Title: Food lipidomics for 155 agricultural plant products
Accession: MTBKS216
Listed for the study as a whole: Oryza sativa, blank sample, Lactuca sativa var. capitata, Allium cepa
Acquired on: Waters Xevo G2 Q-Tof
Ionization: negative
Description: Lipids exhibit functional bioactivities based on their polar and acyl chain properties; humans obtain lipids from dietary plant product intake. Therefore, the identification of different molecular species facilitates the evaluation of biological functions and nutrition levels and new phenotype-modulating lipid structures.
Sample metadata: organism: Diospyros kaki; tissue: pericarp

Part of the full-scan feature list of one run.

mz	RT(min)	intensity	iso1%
142.882	10.46	4.7e2	-
219.845	10.46	4.0e2	-
124.053	10.46	9.9e1	-
319.222	10.47	3.0e2	-
324.720	10.47	2.3e2	-
157.052	10.47	1.4e2	-
148.049	10.48	2.1e2	-
144.883	10.48	3.5e2	-
322.713	10.48	3.2e2	-
130.043	10.49	2.2e2	-
187.941	10.49	2.0e2	-
162.893	10.49	1.6e2	-
697.480	10.50	2.4e2	-
109.039	10.51	4.8e2	-
134.899	10.51	1.5e2	-
300.208	10.51	1.4e2	-
134.034	10.51	2.0e2	-
195.811	10.51	3.3e2	-
671.472	10.51	1.6e2	-
263.890	10.52	2.4e2	-
138.020	10.52	1.0e2	-
695.475	10.52	1.9e2	-
106.039	10.52	1.2e2	-
146.964	10.53	2.8e2	-
219.845	10.54	4.9e2	-
101.932	10.54	1.4e2	-
199.807	10.54	2.1e2	-
322.717	10.55	4.8e2	-
255.824	10.55	1.7e2	-
146.969	10.56	3.2e2	-
182.834	10.56	1.8e2	-
127.052	10.56	1.5e2	-
148.056	10.56	1.9e2	-
243.953	10.56	1.7e2	-
320.717	10.57	2.7e2	-
197.808	10.57	2.1e2	-
485.282	10.57	1.7e2	-
669.450	10.58	1.7e2	-
123.054	10.58	1.6e2	-
187.943	10.58	1.6e2	-
134.894	10.59	1.4e2	-
146.962	10.59	2.7e2	-
257.821	10.60	2.4e2	-
693.432	10.60	2.4e2	-
195.810	10.60	2.3e2	-
696.462	10.60	1.7e2	-
106.040	10.60	1.2e2	-
221.843	10.61	1.7e2	-
671.468	10.61	1.6e2	-
669.460	10.62	2.0e2	-
116.028	10.62	1.2e2	-
219.849	10.63	4.8e2	-
144.879	10.63	2.6e2	-
320.719	10.63	4.1e2	-
179.861	10.63	1.3e2	-
695.467	10.64	2.3e2	-
221.845	10.64	2.9e2	-
199.807	10.64	2.5e2	-
124.055	10.64	2.4e2	-
142.881	10.65	3.9e2	-
144.884	10.65	3.0e2	-
134.036	10.65	1.9e2	-
144.927	10.65	1.4e2	-
121.028	10.66	1.7e2	-
119.948	10.66	1.5e2	-
485.283	10.66	1.0e2	-
197.811	10.66	4.2e2	-
322.709	10.66	2.3e2	-
300.202	10.66	1.7e2	-
322.720	10.68	3.2e2	-
159.978	10.68	2.3e2	-
320.714	10.68	2.2e2	-
101.940	10.68	2.2e2	-
142.886	10.68	1.9e2	-
137.027	10.68	1.9e2	-
199.800	10.68	1.6e2	-
138.022	10.69	1.1e2	-
123.056	10.69	2.8e2	-
324.709	10.70	2.0e2	-
219.844	10.70	3.7e2	-
300.214	10.71	1.7e2	-
172.053	10.71	1.3e2	-
319.229	10.71	2.5e2	-
199.804	10.71	1.5e2	-
197.806	10.71	4.4e2	-
221.841	10.72	4.6e2	-
320.719	10.72	2.8e2	-
101.932	10.72	1.3e2	-
148.053	10.73	2.1e2	-
159.895	10.73	1.3e2	-
139.007	10.73	1.9e2	-
146.966	10.73	4.3e2	-
136.051	10.74	1.6e2	-
219.849	10.74	4.4e2	-
199.809	10.76	3.7e2	-
185.913	10.76	1.8e2	-
161.895	10.76	1.3e2	-
112.998	10.76	1.5e2	-
144.881	10.76	4.5e2	-
231.940	10.76	2.1e2	-
124.053	10.76	1.2e2	-
106.042	10.77	1.6e2	-
189.862	10.77	1.3e2	-
331.936	10.77	1.1e2	-
669.457	10.78	2.9e2	-
219.845	10.78	2.4e2	-
187.936	10.78	1.9e2	-
320.714	10.78	3.0e2	-
123.055	10.78	2.4e2	-
160.844	10.80	1.9e2	-
195.811	10.80	4.9e2	-
148.054	10.81	1.2e2	-
187.942	10.82	1.7e2	-
107.022	10.82	1.5e2	-
324.709	10.83	2.4e2	-
255.829	10.83	1.8e2	-
697.473	10.83	1.2e2	-
257.818	10.84	1.9e2	-
144.883	10.84	4.6e2	-
159.982	10.84	2.1e2	-
146.966	10.85	3.2e2	-
102.933	10.86	1.2e2	-
201.956	10.87	1.0e2	-
142.881	10.87	3.1e2	-
134.035	10.87	1.6e2	-
669.445	10.88	2.0e2	-
245.944	10.88	2.1e2	-
430.643	10.89	1.4e2	-
107.026	10.89	1.5e2	-
144.879	10.90	5.0e2	-
299.204	10.90	4.8e2	-
219.843	10.90	2.8e2	-
286.758	10.90	1.5e2	-
261.895	10.90	1.1e2	-
119.947	10.90	1.0e2	-
322.721	10.91	3.2e2	-
199.804	10.91	2.5e2	-
120.053	10.91	1.5e2	-
160.895	10.91	1.4e2	-
162.895	10.91	2.8e2	-
124.050	10.92	1.0e2	-
257.818	10.93	2.2e2	-
231.931	10.93	1.7e2	-
106.038	10.93	1.0e2	-
159.975	10.94	2.8e2	-
142.882	10.94	1.9e2	-
324.711	10.94	1.7e2	-
201.956	10.95	2.8e2	-
300.206	10.95	2.2e2	-
671.462	10.95	2.2e2	-
146.967	10.96	3.8e2	-
187.944	10.96	3.1e2	-
243.900	10.96	2.0e2	-
134.897	10.96	1.2e2	-
322.715	10.96	3.9e2	-
195.812	10.96	3.5e2	-
106.043	10.96	1.3e2	-
319.235	10.96	1.0e2	-
144.884	10.97	4.0e2	-
174.864	10.97	3.8e2	-
137.012	10.97	1.1e2	-
699.500	10.98	1.2e2	-
695.465	10.99	2.1e2	-
119.028	10.99	1.1e2	-
109.042	11.00	2.9e2	-
157.930	11.00	1.5e2	-
182.835	11.00	1.5e2	-
669.461	11.00	2.7e2	-
300.210	11.00	1.9e2	-
219.846	11.01	3.2e2	-
318.725	11.01	1.2e2	-
695.471	11.02	2.4e2	-
107.028	11.02	1.4e2	-
101.935	11.02	2.7e2	-
146.878	11.02	1.1e2	-
197.807	11.02	4.6e2	-
123.056	11.03	5.1e2	-
109.045	11.03	3.7e2	-
195.812	11.03	2.7e2	-
320.722	11.03	2.1e2	-
255.826	11.04	2.0e2	-
124.053	11.05	1.7e2	-
187.937	11.05	1.5e2	-
318.718	11.05	1.4e2	-
697.485	11.05	1.4e2	-
137.031	11.06	2.5e2	-
144.882	11.07	4.0e2	-
106.042	11.07	2.8e2	-
669.452	11.07	2.7e2	-
320.718	11.07	2.8e2	-
243.951	11.08	1.6e2	-
189.861	11.08	1.0e2	-
101.932	11.09	3.2e2	-
142.885	11.09	2.9e2	-
157.050	11.09	1.5e2	-
221.843	11.10	2.5e2	-
182.838	11.10	2.3e2	-
146.878	11.10	1.8e2	-
146.966	11.10	4.4e2	-
669.440	11.10	3.3e2	-
243.956	11.11	1.8e2	-
671.459	11.11	1.5e2	-
122.037	11.12	9.9e1	-
322.719	11.12	2.4e2	-
129.022	11.12	1.4e2	-
148.051	11.12	1.1e2	-
137.031	11.13	1.2e2	-
218.876	11.13	2.6e2	-
121.041	11.13	2.4e2	-
189.861	11.13	1.3e2	-
146.964	11.15	4.0e2	-
156.897	11.15	1.4e2	-
106.042	11.16	1.2e2	-
231.930	11.16	1.1e2	-
320.717	11.16	4.1e2	-
144.022	11.16	1.8e2	-
485.274	11.16	1.2e2	-
299.200	11.17	3.6e2	-
119.950	11.17	2.2e2	-
201.956	11.17	2.0e2	-
137.009	11.17	1.1e2	-
669.446	11.18	2.0e2	-
107.026	11.19	1.6e2	-
695.460	11.19	3.0e2	-
255.821	11.19	3.0e2	-
187.943	11.19	1.1e2	-
130.042	11.21	1.9e2	-
245.950	11.21	1.1e2	-
144.879	11.21	3.6e2	-
324.716	11.21	2.4e2	-
162.845	11.22	1.1e2	-
286.760	11.23	1.6e2	-
139.006	11.23	2.4e2	-
146.969	11.24	4.7e2	-
101.935	11.24	2.1e2	-
219.845	11.25	3.1e2	-
245.947	11.26	1.7e2	-
669.452	11.26	1.6e2	-
119.948	11.26	1.5e2	-
106.042	11.26	1.4e2	-
243.896	11.27	1.4e2	-
377.278	11.27	1.2e2	-
221.844	11.27	2.3e2	-
300.208	11.28	2.7e2	-
187.944	11.28	1.8e2	-
201.960	11.28	2.9e2	-
162.845	11.29	1.1e2	-
197.813	11.29	4.0e2	-
319.224	11.29	1.1e2	-
112.993	11.30	1.8e2	-
138.019	11.30	1.3e2	-
182.835	11.30	2.0e2	-
180.862	11.31	1.2e2	-
101.932	11.31	1.0e2	-
255.825	11.31	1.1e2	-
146.881	11.31	9.9e1	-
219.846	11.32	3.7e2	-
187.939	11.32	3.0e2	-
157.929	11.32	1.1e2	-
123.057	11.33	1.7e2	-
130.044	11.33	1.0e2	-
485.277	11.33	1.9e2	-
146.971	11.34	3.5e2	-
121.041	11.34	2.2e2	-
245.944	11.34	1.1e2	-
221.845	11.35	3.5e2	-
199.806	11.35	1.8e2	-
221.839	11.35	2.6e2	-
134.038	11.35	1.7e2	-
142.886	11.36	3.6e2	-
120.056	11.36	1.3e2	-
255.823	11.36	1.2e2	-
195.814	11.37	3.4e2	-
219.847	11.38	3.4e2	-
318.718	11.38	1.9e2	-
119.946	11.38	1.5e2	-
123.057	11.38	2.1e2	-
226.906	11.38	1.3e2	-
169.880	11.38	1.2e2	-
144.878	11.39	3.5e2	-
243.904	11.39	2.4e2	-
148.051	11.40	2.1e2	-
102.933	11.40	1.9e2	-
112.998	11.41	3.5e2	-
322.719	11.41	2.8e2	-
197.810	11.41	3.4e2	-
669.453	11.41	2.0e2	-
197.805	11.41	3.4e2	-
695.468	11.42	3.3e2	-
159.977	11.42	2.6e2	-
320.717	11.43	3.6e2	-
324.714	11.43	2.4e2	-
219.845	11.43	1.9e2	-
110.033	11.43	1.1e2	-
199.806	11.43	1.9e2	-
146.967	11.44	2.7e2	-
107.024	11.44	1.8e2	-
127.052	11.45	3.1e2	-
146.879	11.45	2.0e2	-
261.900	11.46	1.0e2	-
144.879	11.46	2.3e2	-
142.882	11.46	3.7e2	-
144.884	11.46	3.6e2	-
255.824	11.46	2.2e2	-
182.835	11.46	1.8e2	-
157.934	11.47	1.8e2	-
146.966	11.47	5.0e2	-
322.716	11.47	3.0e2	-
221.847	11.47	1.5e2	-
106.040	11.48	2.2e2	-
324.716	11.48	1.7e2	-
119.948	11.48	1.6e2	-
195.818	11.48	2.3e2	-
180.862	11.48	2.3e2	-
243.955	11.49	1.0e2	-
121.041	11.50	1.1e2	-
101.937	11.50	1.0e2	-
162.892	11.51	1.7e2	-
115.922	11.51	1.4e2	-
261.895	11.51	1.5e2	-
669.451	11.52	2.1e2	-
138.019	11.52	1.4e2	-
181.945	11.52	9.8e1	-
695.476	11.52	1.9e2	-
300.210	11.52	1.8e2	-
148.050	11.52	1.8e2	-
243.898	11.53	1.4e2	-
133.016	11.54	1.6e2	-
187.940	11.54	2.4e2	-
146.963	11.55	4.1e2	-
221.842	11.56	2.3e2	-
137.035	11.56	1.2e2	-
195.811	11.57	3.0e2	-
485.267	11.58	2.5e2	-
695.468	11.58	2.5e2	-
134.037	11.58	1.2e2	-
123.055	11.58	1.0e2	-
106.039	11.60	2.1e2	-
324.718	11.60	1.9e2	-
144.880	11.60	1.8e2	-
199.806	11.60	1.6e2	-
137.008	11.60	1.0e2	-
245.895	11.60	1.3e2	-
107.023	11.60	1.3e2	-
671.470	11.60	2.1e2	-
110.042	11.60	1.6e2	-
142.884	11.61	2.5e2	-
344.185	11.61	1.8e2	-
320.718	11.61	4.6e2	-
221.848	11.62	2.0e2	-
204.942	11.62	1.3e2	-
138.016	11.62	1.2e2	-
322.717	11.64	3.1e2	-
106.041	11.64	2.8e2	-
101.933	11.64	1.7e2	-
142.881	11.65	4.4e2	-
318.721	11.65	1.4e2	-
231.940	11.67	1.8e2	-
144.882	11.67	2.5e2	-
146.966	11.68	4.7e2	-
195.810	11.68	3.0e2	-
127.052	11.68	1.5e2	-
221.841	11.68	3.8e2	-
142.885	11.70	3.7e2	-
134.036	11.70	1.6e2	-
124.049	11.70	1.0e2	-
134.040	11.70	2.1e2	-
320.715	11.72	3.7e2	-
157.930	11.72	2.4e2	-
106.041	11.72	1.6e2	-
695.472	11.72	2.6e2	-
139.011	11.72	2.4e2	-
146.965	11.73	4.8e2	-
255.823	11.73	2.3e2	-
123.055	11.73	1.0e2	-
197.804	11.73	3.8e2	-
377.272	11.73	2.0e2	-
671.463	11.73	1.4e2	-
148.051	11.74	2.3e2	-
146.875	11.75	2.7e2	-
199.805	11.75	2.2e2	-
430.637	11.75	1.3e2	-
200.864	11.75	1.1e2	-
127.053	11.75	9.8e1	-
219.842	11.76	3.9e2	-
123.058	11.76	2.0e2	-
138.019	11.76	1.5e2	-
189.862	11.77	1.5e2	-
180.863	11.77	1.0e2	-
187.938	11.77	2.2e2	-
119.943	11.77	2.5e2	-
142.886	11.77	2.2e2	-
231.926	11.78	1.8e2	-
106.040	11.78	1.4e2	-
318.718	11.78	4.7e2	-
119.948	11.79	1.2e2	-
101.933	11.79	1.8e2	-
199.805	11.80	1.6e2	-
144.880	11.80	3.7e2	-
107.022	11.80	1.6e2	-
